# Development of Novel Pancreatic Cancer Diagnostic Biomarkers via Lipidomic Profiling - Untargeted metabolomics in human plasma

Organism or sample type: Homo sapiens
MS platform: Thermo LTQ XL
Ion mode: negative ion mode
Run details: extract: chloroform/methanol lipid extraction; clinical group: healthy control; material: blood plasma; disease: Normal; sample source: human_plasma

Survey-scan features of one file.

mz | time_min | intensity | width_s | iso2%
238.9 | 5.03 | 5.3e4 | 10 | -
377.3 | 5.05 | 2.2e5 | 5 | -
103.0 | 5.05 | 1.0e5 | 30 | -
379.3 | 5.05 | 6.7e4 | 4 | -
387.3 | 5.06 | 1.1e5 | 6 | -
404.3 | 5.06 | 4.9e4 | 3 | -
564.3 | 5.08 | 6.8e5 | 5 | 6
346.2 | 5.08 | 6.7e5 | 5 | -
130.0 | 5.09 | 4.1e4 | 9 | -
169.0 | 5.11 | 3.2e4 | 17 | -
465.3 | 5.15 | 6.0e4 | 15 | -
409.3 | 5.15 | 5.8e4 | 3 | -
493.3 | 5.15 | 3.1e4 | 5 | -
857.5 | 5.16 | 3.1e4 | 4 | -
411.4 | 5.17 | 5.3e4 | 5 | -
139.0 | 5.18 | 3.3e4 | 10 | -
833.5 | 5.22 | 3.1e4 | 5 | -
243.2 | 5.23 | 3.1e4 | 14 | -
658.5 | 5.25 | 5.2e4 | 3 | -
215.2 | 5.29 | 3.2e4 | 12 | -
257.2 | 5.29 | 2.9e4 | 11 | -
145.1 | 5.30 | 5.7e4 | 21 | -
250.1 | 5.30 | 3.9e4 | 13 | -
131.1 | 5.30 | 3.5e4 | 5 | -
138.0 | 5.30 | 3.0e4 | 3 | -
491.3 | 5.31 | 7.4e4 | 3 | -
283.3 | 5.39 | 4.8e5 | 6 | -
329.3 | 5.39 | 9.9e4 | 6 | -
372.3 | 5.42 | 2.1e5 | 3 | -
367.2 | 5.42 | 1.8e5 | 6 | -
355.3 | 5.42 | 8.2e4 | 14 | -
370.3 | 5.42 | 8.0e4 | 5 | -
374.3 | 5.42 | 6.4e4 | 3 | -
213.0 | 5.42 | 4.6e4 | 23 | -
353.3 | 5.43 | 1.6e5 | 4 | -
369.3 | 5.43 | 8.8e4 | 15 | -
383.4 | 5.43 | 8.7e4 | 14 | -
397.4 | 5.43 | 7.5e4 | 14 | -
293.2 | 5.43 | 6.4e4 | 16 | -
309.3 | 5.43 | 6.3e4 | 2 | -
411.4 | 5.43 | 5.7e4 | 15 | -
341.3 | 5.43 | 4.1e4 | 14 | -
257.2 | 5.44 | 4.8e4 | 10 | -
299.3 | 5.44 | 4.3e4 | 15 | -
243.2 | 5.45 | 5.3e4 | 10 | -
229.2 | 5.46 | 5.9e4 | 8 | -
215.2 | 5.46 | 4.9e4 | 6 | -
173.1 | 5.47 | 1.3e5 | 8 | -
187.1 | 5.47 | 8.7e4 | 4 | -
201.1 | 5.47 | 6.2e4 | 7 | -
159.1 | 5.47 | 5.2e4 | 7 | -
145.1 | 5.47 | 4.8e4 | 6 | -
187.1 | 5.51 | 6.7e4 | 5 | -
139.0 | 5.55 | 7.4e4 | 15 | -
117.0 | 5.55 | 5.2e4 | 6 | -
193.0 | 5.55 | 3.4e4 | 11 | -
885.5 | 5.55 | 1.2e5 | 11 | -
165.0 | 5.55 | 5.2e4 | 5 | -
213.0 | 5.55 | 4.6e4 | 85 | -
344.0 | 5.55 | 4.5e4 | 26 | -
285.2 | 5.65 | 1.9e4 | 7 | -
861.5 | 5.66 | 4.0e4 | 11 | -
169.0 | 5.69 | 4.0e4 | 87 | -
91.0 | 5.69 | 3.5e4 | 10 | -
215.2 | 5.85 | 2.5e4 | 32 | -
131.1 | 5.85 | 2.1e4 | 61 | -
145.1 | 5.86 | 3.5e4 | 64 | -
355.3 | 5.86 | 2.4e4 | 3 | -
381.3 | 5.90 | 3.3e4 | 3 | -
138.0 | 5.90 | 2.3e4 | 66 | -
446.4 | 5.92 | 2.3e4 | 6 | -
238.9 | 5.93 | 2.3e4 | 12 | -
103.0 | 5.97 | 5.4e4 | 25 | -
130.0 | 5.97 | 3.6e4 | 24 | -
157.0 | 5.97 | 3.3e4 | 27 | -
316.9 | 5.98 | 4.0e4 | 22 | -
729.6 | 6.03 | 3.5e4 | 7 | -
249.0 | 6.04 | 1.0e5 | 25 | -
709.6 | 6.08 | 2.1e4 | 4 | -
719.5 | 6.13 | 1.6e5 | 7 | -
787.5 | 6.13 | 1.6e4 | 4 | -
643.6 | 6.16 | 2.3e4 | 3 | -
653.6 | 6.18 | 5.7e4 | 8 | -
745.5 | 6.24 | 2.1e5 | 7 | 10
813.5 | 6.24 | 1.9e4 | 4 | -
111.0 | 6.26 | 1.7e4 | 4 | -
129.0 | 6.26 | 1.5e4 | 4 | -
219.0 | 6.29 | 1.4e4 | 10 | -
554.5 | 6.31 | 2.5e4 | 4 | -
243.2 | 6.33 | 1.4e4 | 6 | -
215.2 | 6.34 | 1.4e4 | 11 | -
130.0 | 6.35 | 2.0e4 | 14 | -
249.0 | 6.38 | 8.0e4 | 17 | -
316.9 | 6.38 | 2.9e4 | 16 | -
239.0 | 6.39 | 1.4e4 | 19 | -
580.5 | 6.44 | 2.3e4 | 4 | -
733.5 | 6.48 | 5.2e4 | 8 | -
774.5 | 6.50 | 2.8e4 | 8 | -
219.0 | 6.51 | 1.4e4 | 8 | -
800.5 | 6.56 | 2.4e4 | 6 | -
91.0 | 6.60 | 2.4e4 | 18 | -
111.0 | 6.60 | 2.0e4 | 10 | -
239.1 | 6.60 | 1.5e4 | 21 | -
129.0 | 6.63 | 3.4e4 | 12 | -
103.0 | 6.63 | 3.0e4 | 5 | -
824.5 | 6.64 | 1.1e5 | 8 | -
155.0 | 6.64 | 4.4e4 | 23 | -
127.0 | 6.64 | 1.4e4 | 9 | -
250.1 | 6.65 | 7.4e4 | 15 | -
233.2 | 6.68 | 1.1e4 | 4 | -
826.6 | 6.75 | 3.5e4 | 7 | -
800.5 | 6.75 | 3.5e4 | 7 | -
737.5 | 6.80 | 9.5e3 | 5 | -
747.6 | 6.81 | 3.1e5 | 8 | 12
850.6 | 6.94 | 1.0e5 | 8 | 15
251.1 | 6.94 | 7.0e3 | 4 | -
773.6 | 7.00 | 2.1e4 | 6 | -
776.5 | 7.02 | 2.9e4 | 7 | -
249.0 | 7.02 | 1.2e4 | 12 | -
582.5 | 7.07 | 2.0e4 | 7 | -
826.6 | 7.09 | 1.1e5 | 7 | 14
115.2 | 7.10 | 9.5e3 | 15 | -
852.6 | 7.16 | 1.2e4 | 8 | -
802.6 | 7.22 | 1.6e5 | 14 | 13
145.8 | 7.22 | 7.1e3 | 5 | -
103.0 | 7.26 | 5.0e4 | 27 | -
129.0 | 7.26 | 3.7e4 | 39 | -
746.5 | 7.34 | 1.6e4 | 7 | -
111.0 | 7.35 | 2.0e4 | 32 | -
233.2 | 7.36 | 1.1e4 | 42 | -
249.0 | 7.38 | 2.5e4 | 12 | -
159.1 | 7.38 | 1.2e4 | 28 | -
239.1 | 7.38 | 1.2e4 | 7 | -
138.0 | 7.38 | 1.1e4 | 4 | -
187.1 | 7.44 | 1.3e4 | 35 | -
852.6 | 7.45 | 1.9e4 | 5 | -
772.5 | 7.52 | 2.2e4 | 4 | -
722.5 | 7.56 | 1.6e5 | 5 | -
495.3 | 7.56 | 7.2e4 | 11 | -
469.3 | 7.56 | 6.6e4 | 5 | -
828.6 | 7.56 | 6.0e4 | 18 | -
127.0 | 7.56 | 5.1e4 | 12 | -
395.4 | 7.56 | 2.7e4 | 7 | -
141.0 | 7.56 | 2.5e4 | 10 | -
381.4 | 7.56 | 2.4e4 | 9 | -
423.4 | 7.56 | 2.2e4 | 3 | -
409.4 | 7.56 | 2.1e4 | 3 | -
748.5 | 7.57 | 2.4e5 | 8 | 11
113.0 | 7.62 | 1.9e6 | 7 | -
130.0 | 7.62 | 4.9e4 | 7 | -
103.0 | 7.62 | 2.4e4 | 6 | -
139.0 | 7.62 | 2.0e4 | 6 | -
698.5 | 7.66 | 8.1e4 | 5 | -
181.0 | 7.66 | 6.1e4 | 11 | -
157.0 | 7.67 | 4.0e4 | 9 | -
724.5 | 7.67 | 2.4e4 | 4 | -
249.0 | 7.68 | 3.8e4 | 9 | -
812.6 | 7.72 | 2.6e4 | 7 | -
816.6 | 7.75 | 1.2e4 | 3 | -
239.1 | 7.75 | 1.1e4 | 11 | -
138.0 | 7.75 | 9.4e3 | 4 | -
775.6 | 7.77 | 6.9e4 | 6 | -
838.6 | 7.79 | 1.2e4 | 4 | -
778.6 | 7.82 | 2.1e4 | 6 | -
878.6 | 7.86 | 2.4e4 | 9 | -
103.0 | 7.92 | 4.3e4 | 35 | -
804.6 | 7.93 | 1.6e5 | 12 | 12
129.0 | 8.09 | 3.7e4 | 39 | -
91.0 | 8.09 | 1.8e4 | 39 | -
233.2 | 8.09 | 1.2e4 | 40 | -
854.6 | 8.10 | 5.8e4 | 9 | -
251.1 | 8.10 | 1.1e4 | 28 | -
250.1 | 8.16 | 6.5e4 | 105 | -
830.6 | 8.25 | 1.3e5 | 16 | 16
111.0 | 8.39 | 2.6e4 | 49 | -
774.5 | 8.39 | 1.1e4 | 4 | -
130.0 | 8.47 | 1.5e4 | 4 | -
175.0 | 8.47 | 1.3e4 | 8 | -
249.0 | 8.52 | 4.5e4 | 10 | -
239.0 | 8.59 | 1.5e4 | 36 | -
750.5 | 8.60 | 2.4e4 | 8 | -
91.0 | 8.60 | 1.6e4 | 5 | -
127.0 | 8.60 | 1.5e4 | 12 | -
856.6 | 8.66 | 5.8e4 | 13 | -
233.2 | 8.67 | 1.0e4 | 6 | -
219.0 | 8.74 | 1.5e4 | 47 | -
726.5 | 8.84 | 1.8e4 | 6 | -
113.0 | 8.86 | 5.3e5 | 27 | -
249.0 | 8.86 | 8.6e4 | 13 | -
103.0 | 8.86 | 3.5e4 | 15 | -
130.0 | 8.86 | 2.7e4 | 13 | -
138.0 | 8.86 | 2.3e4 | 48 | -
159.1 | 8.86 | 2.3e4 | 50 | -
157.0 | 8.86 | 2.3e4 | 18 | -
131.1 | 8.86 | 1.6e4 | 38 | -
229.2 | 8.86 | 1.4e4 | 10 | -
181.0 | 8.87 | 9.1e4 | 18 | -
316.9 | 8.87 | 3.0e4 | 12 | -
175.0 | 8.93 | 1.4e4 | 23 | -
344.0 | 8.94 | 1.4e4 | 74 | -
